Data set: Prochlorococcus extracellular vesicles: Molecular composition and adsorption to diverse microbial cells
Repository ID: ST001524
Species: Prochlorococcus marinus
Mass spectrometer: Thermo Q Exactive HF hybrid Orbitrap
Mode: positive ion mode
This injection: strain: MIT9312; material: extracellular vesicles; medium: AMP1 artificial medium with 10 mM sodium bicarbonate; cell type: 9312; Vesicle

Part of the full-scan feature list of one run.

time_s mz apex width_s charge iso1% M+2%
1454 490.823 1.2e6 10 - - -
1454 324.830 1.2e6 9 - - -
1454 534.786 1.2e6 9 - - -
1454 510.742 1.1e6 8 - - -
1454 85.077 1.1e6 5 - - -
1454 119.082 1.1e6 5 - - -
1454 444.770 1.1e6 9 - - -
1454 374.854 8.7e5 14 - - -
1454 696.744 8.4e5 9 - - -
1454 390.802 8.3e5 8 - - -
1454 550.735 7.6e5 8 - - -
1454 496.793 7.1e5 10 - - -
1455 160.901 4.8e7 13 1 1 15
1455 200.894 1.2e7 12 - - -
1455 282.840 7.0e6 10 1 3 21
1455 94.930 5.9e6 14 - - -
1455 322.832 5.4e6 10 - - -
1455 388.804 3.5e6 9 - - -
1455 574.805 3.2e6 9 1 7 -
1455 366.822 2.6e6 10 - - -
1455 240.886 2.2e6 10 - - -
1455 428.822 2.0e6 10 - - -
1455 202.892 1.9e6 11 - - -
1455 308.882 1.9e6 15 1 13 -
1455 306.884 1.9e6 11 - - -
1455 244.884 1.8e6 11 - - -
1455 390.866 1.6e6 10 - - -
1455 590.779 1.4e6 8 - - -
1455 450.805 1.2e6 9 - - -
1455 404.778 1.1e6 9 - - -
1455 338.806 1.1e6 10 - - -
1455 612.761 9.6e5 8 - - -
1455 80.954 9.1e5 17 - - -
1455 122.946 8.9e5 17 - - -
1455 430.820 8.5e5 10 - - -
1455 382.796 7.7e5 8 - - -
1455 674.762 6.9e5 6 - - -
1455 114.559 6.9e5 62 - - -
1456 176.875 7.2e6 12 - - -
1456 216.868 2.3e6 11 - - -
1456 344.840 2.0e6 11 - - -
1456 242.910 1.8e6 16 1 17 23
1456 178.873 1.6e6 12 - - -
1456 298.813 1.4e6 9 - - -
1456 282.871 1.1e6 16 - - -
1456 390.828 9.9e5 12 - - -
1456 260.858 9.0e5 11 - - -
1456 96.928 8.9e5 14 - - -
1456 406.840 7.9e5 9 - - -
1456 298.845 7.7e5 15 - - -
1456 444.796 6.8e5 10 - - -
1457 242.878 1.9e6 17 - - -
1457 258.852 1.6e6 15 - - -
1457 324.856 1.5e6 14 1 14 23
1457 258.884 9.5e5 14 - - -
1457 202.886 9.3e5 16 - - -
1458 220.896 1.9e6 17 - - -
1459 236.870 1.1e6 13 - - -
1460 136.946 6.8e5 19 - - -
1461 202.918 2.4e6 17 1 15 22
1461 196.878 1.6e6 15 - - -
1461 218.860 8.3e5 14 - - -
1462 218.891 8.4e5 15 1 17 -
1462 102.128 8.1e5 40 - - -
1463 83.061 3.2e6 49 - - -
1464 180.904 3.7e6 18 - - -
1464 164.930 3.0e6 27 - - -
1464 158.922 1.6e6 19 - - -
1464 183.975 1.4e6 28 - - -
1464 161.999 8.2e5 28 1 13 17
1466 142.948 2.7e6 29 - - -
1466 120.972 1.1e6 29 - - -
1469 122.007 1.2e6 42 1 14 15
1470 163.033 1.3e6 43 1 13 -
1470 142.117 6.9e5 46 - - -
1471 98.072 3.2e6 47 - - -
1471 122.071 1.1e6 47 1 9 -
1471 140.082 9.8e5 46 - - -
1472 99.056 8.0e5 47 - - -
1474 110.072 1.1e6 47 1 6 -
1475 132.102 1.1e6 47 - - -
1478 114.092 8.5e5 46 - - -
1479 214.090 9.1e5 44 1 12 5
1480 141.113 1.0e7 46 - - -
1481 194.118 6.8e5 47 - - -
1483 97.077 8.0e5 51 - - -
1484 242.999 7.1e5 32 1 14 -
1485 222.112 2.0e6 46 1 13 -
1486 101.071 9.9e5 48 - - -
1487 118.087 5.1e6 43 - - -
1493 139.018 3.9e6 33 - - -
1493 151.035 8.6e5 32 1 12 18
1494 125.038 9.7e5 36 - - -
1495 203.007 2.6e6 24 - - -
1495 180.044 2.6e6 33 - - -
1495 244.033 1.3e6 23 1 13 15
1495 124.041 8.6e5 33 1 6 -
1495 192.062 7.6e5 33 - - -
1496 164.067 2.1e7 35 1 10 15
